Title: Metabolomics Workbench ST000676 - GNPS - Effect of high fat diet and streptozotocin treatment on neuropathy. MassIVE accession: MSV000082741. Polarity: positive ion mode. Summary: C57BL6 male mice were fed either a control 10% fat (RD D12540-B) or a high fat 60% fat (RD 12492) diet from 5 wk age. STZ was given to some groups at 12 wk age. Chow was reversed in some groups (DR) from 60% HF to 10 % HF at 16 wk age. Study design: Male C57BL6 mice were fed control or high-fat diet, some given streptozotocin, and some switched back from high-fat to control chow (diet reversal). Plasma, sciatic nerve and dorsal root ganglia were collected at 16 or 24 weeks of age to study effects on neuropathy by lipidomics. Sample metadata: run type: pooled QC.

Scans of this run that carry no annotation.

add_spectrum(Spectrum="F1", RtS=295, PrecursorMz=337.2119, peaks=[(59.063,1.000),(279.095,0.051),(337.214,0.539)])

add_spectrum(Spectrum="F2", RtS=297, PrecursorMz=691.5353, peaks=[(184.073,0.169),(301.141,0.262),(413.264,1.000),(691.533,0.750)])

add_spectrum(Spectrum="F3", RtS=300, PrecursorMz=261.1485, peaks=[(83.092,0.043),(98.976,1.000),(99.981,0.211),(140.001,0.250),(140.997,0.167),(141.004,0.306),(142.129,0.112),(159.031,0.325),(160.033,0.178),(201.019,0.200),(244.123,0.440)])

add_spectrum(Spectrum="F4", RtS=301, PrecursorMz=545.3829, peaks=[(59.063,0.305),(113.056,0.121),(215.183,0.333),(485.351,0.625),(485.376,1.000)])

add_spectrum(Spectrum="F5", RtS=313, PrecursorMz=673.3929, peaks=[(184.072,1.000),(184.083,0.134)])

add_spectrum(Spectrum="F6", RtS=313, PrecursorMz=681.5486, peaks=[(59.063,0.011),(279.130,0.008),(468.486,0.008),(474.448,0.010),(492.488,0.009),(498.487,0.099),(509.184,0.033),(565.246,0.013),(565.273,0.008),(621.268,0.005),(621.314,0.117),(622.480,0.227),(639.324,0.010),(664.418,0.007),(664.452,0.014),(664.484,0.007),(681.549,1.000)])

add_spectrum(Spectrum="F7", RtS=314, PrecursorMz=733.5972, peaks=[(184.073,0.219),(675.544,1.000)])

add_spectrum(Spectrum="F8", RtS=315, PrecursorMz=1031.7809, peaks=[(623.299,0.052),(694.514,0.055),(697.506,0.021),(698.525,0.042),(856.582,0.031),(1031.781,1.000)])

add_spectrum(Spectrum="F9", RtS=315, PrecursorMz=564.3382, peaks=[(203.145,0.041),(217.155,0.023),(219.174,0.360),(260.161,0.157),(286.162,0.014),(303.176,0.020),(346.181,0.262),(546.938,0.020),(547.339,0.033),(547.409,0.010),(564.339,1.000)])

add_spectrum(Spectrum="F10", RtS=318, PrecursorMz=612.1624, peaks=[(207.030,0.082),(223.063,0.242),(225.042,0.021),(266.998,0.085),(281.052,0.747),(297.083,0.565),(299.064,0.108),(355.072,0.813),(371.105,0.080),(373.085,0.116),(595.138,0.274),(612.165,1.000)])

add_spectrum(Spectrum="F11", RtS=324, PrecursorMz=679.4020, peaks=[(59.062,0.044),(184.073,0.106),(185.077,0.014),(621.343,0.050),(677.215,0.008),(677.325,0.006),(679.393,1.000)])

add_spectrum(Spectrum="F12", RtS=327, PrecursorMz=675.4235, peaks=[(184.072,0.292),(657.538,0.007),(673.273,0.009),(675.421,1.000)])

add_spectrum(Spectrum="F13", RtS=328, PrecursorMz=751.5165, peaks=[(86.100,0.016),(184.073,0.173),(184.085,0.110),(330.268,0.056),(331.279,0.094),(664.443,0.103),(692.397,0.031),(692.423,0.023),(692.447,0.054),(692.472,0.058),(692.502,0.121),(701.551,0.059),(723.511,0.060),(723.551,0.083),(733.502,0.036),(734.368,0.024),(751.518,1.000)])

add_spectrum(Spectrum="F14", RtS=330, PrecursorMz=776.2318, peaks=[(147.065,0.010),(207.031,0.014),(221.084,0.011),(223.063,0.060),(266.998,0.052),(281.051,0.155),(297.082,0.067),(341.017,0.142),(355.070,0.354),(371.102,0.419),(389.112,0.032),(415.037,0.025),(429.089,0.212),(445.120,0.243),(503.107,0.170),(519.139,0.059),(725.161,0.012),(741.194,0.200),(776.233,1.000)])

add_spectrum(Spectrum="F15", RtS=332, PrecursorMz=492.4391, peaks=[(60.080,0.021),(71.087,0.032),(102.128,1.000),(149.022,0.047),(165.093,0.101),(236.232,0.043),(279.158,0.023),(353.019,0.026),(391.281,0.048),(419.216,0.021),(429.376,0.813),(433.269,0.051),(447.348,0.176),(475.295,0.098)])

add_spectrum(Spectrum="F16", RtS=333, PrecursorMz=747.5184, peaks=[(184.073,0.188),(301.141,0.105),(469.323,0.023),(469.363,0.064),(689.560,1.000)])

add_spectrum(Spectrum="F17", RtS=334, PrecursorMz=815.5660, peaks=[(184.074,0.062),(217.157,0.006),(219.175,0.129),(233.187,0.038),(599.494,0.007),(602.524,0.010),(609.268,0.026),(619.482,0.010),(712.546,0.008),(728.578,0.005),(744.430,0.008),(756.459,0.033),(756.515,0.011),(757.547,0.035),(785.506,0.020),(797.526,0.006),(798.485,0.014),(798.546,0.051),(804.541,0.019),(815.561,1.000)])

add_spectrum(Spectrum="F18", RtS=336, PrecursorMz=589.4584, peaks=[(59.062,0.133),(97.106,0.007),(572.493,0.052),(589.466,1.000)])

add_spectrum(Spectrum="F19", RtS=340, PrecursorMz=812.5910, peaks=[(184.073,0.121),(754.539,1.000),(794.609,0.039),(812.595,0.551)])

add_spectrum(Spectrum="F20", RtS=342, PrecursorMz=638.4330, peaks=[(88.113,0.031),(223.049,0.023),(271.203,0.030),(279.114,0.032),(335.179,0.034),(453.123,0.051),(509.187,0.198),(565.246,0.158),(621.312,1.000),(638.434,0.165)])

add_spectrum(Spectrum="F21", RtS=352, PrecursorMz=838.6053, peaks=[(184.073,0.101),(653.544,0.023),(780.552,1.000),(838.605,0.303)])

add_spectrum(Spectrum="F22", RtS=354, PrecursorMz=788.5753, peaks=[(184.072,0.058),(603.535,1.000),(647.503,0.132),(730.539,0.072)])

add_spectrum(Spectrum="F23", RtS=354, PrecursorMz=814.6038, peaks=[(184.073,0.112),(756.553,1.000),(814.607,0.285)])

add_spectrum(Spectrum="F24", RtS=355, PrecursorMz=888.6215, peaks=[(184.073,0.073),(342.314,0.023),(627.515,0.029),(627.537,0.080),(628.531,0.470),(703.568,0.022),(790.629,0.032),(830.572,1.000),(888.631,0.344)])

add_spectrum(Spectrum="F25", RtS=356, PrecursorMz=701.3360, peaks=[(184.071,1.000),(683.508,0.156)])

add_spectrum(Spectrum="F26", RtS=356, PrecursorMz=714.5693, peaks=[(184.072,0.298),(520.523,0.034),(542.490,0.154),(573.486,0.739),(666.483,0.348),(703.569,1.000)])

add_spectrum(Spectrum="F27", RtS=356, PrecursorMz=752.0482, peaks=[(184.073,0.320),(185.069,0.082),(595.470,0.251),(666.464,0.520),(666.494,0.187),(719.455,0.065),(725.551,1.000),(725.572,0.354),(725.590,0.098),(752.041,0.215)])

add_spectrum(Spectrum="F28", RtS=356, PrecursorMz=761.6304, peaks=[(184.073,0.214),(703.574,1.000)])

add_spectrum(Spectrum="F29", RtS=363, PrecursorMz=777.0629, peaks=[(124.999,0.029),(184.073,1.000),(185.076,0.022),(502.324,0.024),(542.493,0.055),(622.488,0.021),(627.534,0.044),(645.484,0.068),(666.483,0.100),(725.556,0.434),(726.555,0.022),(751.566,0.035),(762.040,0.052),(762.547,0.157),(763.046,0.149),(763.540,0.022),(769.480,0.074)])

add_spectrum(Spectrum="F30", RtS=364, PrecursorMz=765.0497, peaks=[(184.074,0.116),(337.279,0.078),(542.487,0.125),(599.498,0.048),(621.488,0.145),(623.502,0.649),(624.506,0.247),(666.475,0.178),(666.534,0.020),(706.533,0.343),(707.542,0.172),(719.437,0.021),(725.555,1.000),(726.542,0.055),(726.573,0.028),(745.475,0.150),(751.569,0.089),(751.595,0.032),(765.053,0.362)])

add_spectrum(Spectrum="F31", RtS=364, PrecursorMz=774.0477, peaks=[(184.075,0.135),(502.504,0.040),(520.521,0.031),(633.947,0.045),(725.565,0.036),(726.554,0.097),(726.600,0.012),(744.522,0.074),(744.564,0.061),(745.539,0.037),(767.573,0.012),(768.522,0.100),(774.042,1.000)])

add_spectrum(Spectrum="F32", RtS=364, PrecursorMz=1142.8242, peaks=[(542.493,0.007),(568.506,0.014),(666.476,0.043),(692.505,0.067),(719.495,0.031),(725.560,0.232),(725.598,0.053),(726.568,0.079),(735.600,0.021),(751.573,0.260),(751.604,0.037),(751.650,0.011),(752.546,0.031),(752.573,0.061),(752.599,0.016),(766.508,0.011),(766.547,0.022),(767.505,0.011),(778.510,0.022),(778.542,0.075),(778.566,0.016),(803.545,0.017),(804.547,0.215),(804.577,0.028),(805.565,0.033),(806.551,0.022),(828.581,0.028),(1142.833,1.000)])

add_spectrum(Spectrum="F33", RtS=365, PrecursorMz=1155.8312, peaks=[(542.509,0.032),(568.512,0.022),(621.487,0.023),(621.506,0.027),(666.483,0.055),(692.506,0.024),(725.562,0.325),(726.524,0.019),(726.556,0.042),(726.594,0.016),(727.558,0.019),(745.462,0.012),(745.497,0.040),(751.564,0.148),(751.593,0.068),(752.580,0.019),(752.603,0.031),(767.536,0.017),(778.538,0.026),(782.567,0.013),(802.527,0.022),(804.494,0.017),(804.533,0.113),(804.561,0.191),(805.576,0.017),(829.533,0.024),(829.566,0.015),(1155.828,1.000)])

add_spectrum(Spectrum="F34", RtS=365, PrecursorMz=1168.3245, peaks=[(543.492,0.031),(568.514,0.019),(622.496,0.016),(666.488,0.066),(692.508,0.058),(693.522,0.064),(725.560,0.304),(726.560,0.109),(726.592,0.013),(745.470,0.035),(751.570,0.215),(752.572,0.147),(766.535,0.037),(778.530,0.050),(778.569,0.022),(787.572,0.018),(802.535,0.064),(802.568,0.039),(803.538,0.094),(804.549,0.234),(805.536,0.032),(805.565,0.086),(828.555,0.098),(829.539,0.009),(829.562,0.049),(1138.314,0.027),(1164.597,0.027),(1168.335,1.000)])

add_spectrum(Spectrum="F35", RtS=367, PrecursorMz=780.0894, peaks=[(184.074,1.000),(596.476,0.186),(720.465,0.153)])

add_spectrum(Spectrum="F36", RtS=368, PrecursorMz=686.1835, peaks=[(149.022,0.025),(207.031,0.035),(223.059,0.073),(223.076,0.010),(267.003,0.032),(279.157,0.018),(281.051,0.185),(297.081,0.096),(341.014,0.045),(355.069,0.474),(371.099,0.291),(373.074,0.015),(391.278,0.086),(429.088,0.127),(669.166,0.022),(686.183,1.000)])

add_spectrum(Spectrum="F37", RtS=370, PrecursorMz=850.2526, peaks=[(207.031,0.007),(221.083,0.013),(223.064,0.028),(266.998,0.032),(281.049,0.075),(297.082,0.031),(341.016,0.091),(355.069,0.337),(371.101,0.267),(389.110,0.010),(415.037,0.013),(429.088,0.135),(445.119,0.178),(463.131,0.009),(503.107,0.051),(519.138,0.032),(577.125,0.024),(593.153,0.009),(799.182,0.007),(815.209,0.181),(850.250,1.000)])

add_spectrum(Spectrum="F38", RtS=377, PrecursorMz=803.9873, peaks=[(125.000,0.022),(184.072,0.610),(185.078,0.052),(478.329,0.021),(599.500,0.073),(621.484,0.546),(623.513,0.032),(745.480,0.716),(758.562,0.035),(758.593,0.021),(782.566,1.000),(783.571,0.897),(784.548,0.026),(784.573,0.113),(785.596,0.034)])

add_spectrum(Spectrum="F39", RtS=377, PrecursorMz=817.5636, peaks=[(184.073,0.197),(185.077,0.024),(758.568,0.144),(759.572,1.000)])

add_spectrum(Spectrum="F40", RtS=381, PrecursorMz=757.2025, peaks=[(125.000,0.024),(184.073,1.000),(185.078,0.050),(496.365,0.064),(502.350,0.032),(755.551,0.069)])

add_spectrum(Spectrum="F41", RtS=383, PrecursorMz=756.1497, peaks=[(125.003,0.025),(184.072,1.000),(185.078,0.054)])

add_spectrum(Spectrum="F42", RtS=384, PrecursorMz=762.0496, peaks=[(125.000,0.043),(184.073,1.000),(185.077,0.410),(186.078,0.319),(187.082,0.041),(759.149,0.029)])

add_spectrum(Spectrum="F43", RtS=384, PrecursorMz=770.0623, peaks=[(146.980,0.020),(184.073,0.332),(502.322,0.033),(575.501,0.033),(579.533,0.024),(580.540,0.218),(581.540,0.049),(597.488,0.109),(598.489,0.065),(721.483,0.148),(722.478,0.087),(758.567,1.000),(759.574,0.711),(770.061,0.160)])

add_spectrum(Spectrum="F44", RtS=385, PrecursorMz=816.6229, peaks=[(184.073,0.136),(758.571,1.000),(816.619,0.269)])

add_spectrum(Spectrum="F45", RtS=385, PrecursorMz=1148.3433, peaks=[(184.073,0.054),(597.497,0.029),(721.489,0.090),(758.573,0.684),(759.580,0.040),(780.551,1.000),(781.558,0.060),(1148.339,0.250)])

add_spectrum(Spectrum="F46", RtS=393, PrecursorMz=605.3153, peaks=[(117.010,0.074),(285.230,0.009),(291.119,0.009),(575.297,0.402),(605.316,1.000)])

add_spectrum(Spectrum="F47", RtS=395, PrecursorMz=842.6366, peaks=[(184.073,0.109),(784.587,1.000),(842.636,0.272)])

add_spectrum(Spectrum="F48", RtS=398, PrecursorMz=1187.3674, peaks=[(184.074,0.058),(623.501,0.024),(747.509,0.041),(747.533,0.023),(753.576,0.020),(758.574,0.041),(781.566,0.023),(784.581,0.703),(785.590,0.062),(805.568,0.040),(806.566,0.931),(807.572,0.034),(808.568,0.037),(808.615,0.055),(809.587,0.047),(830.569,0.025),(830.590,0.024),(1183.596,0.023),(1187.353,1.000)])

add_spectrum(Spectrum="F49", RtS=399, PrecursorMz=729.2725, peaks=[(184.071,1.000),(264.269,0.033),(710.595,0.178)])

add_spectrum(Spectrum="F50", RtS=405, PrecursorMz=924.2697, peaks=[(207.034,0.008),(221.086,0.008),(223.063,0.012),(266.998,0.021),(281.051,0.046),(295.110,0.006),(297.084,0.017),(341.019,0.072),(355.071,0.201),(371.102,0.191),(415.039,0.010),(429.090,0.172),(445.119,0.131),(463.120,0.005),(503.107,0.026),(519.132,0.020),(519.156,0.009),(577.114,0.008),(593.169,0.006),(630.644,0.005),(651.168,0.005),(667.179,0.008),(792.669,0.005),(889.236,0.113),(890.622,0.012),(924.269,1.000)])

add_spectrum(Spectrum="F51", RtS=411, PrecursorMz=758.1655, peaks=[(125.001,0.028),(184.073,1.000),(185.076,0.023)])
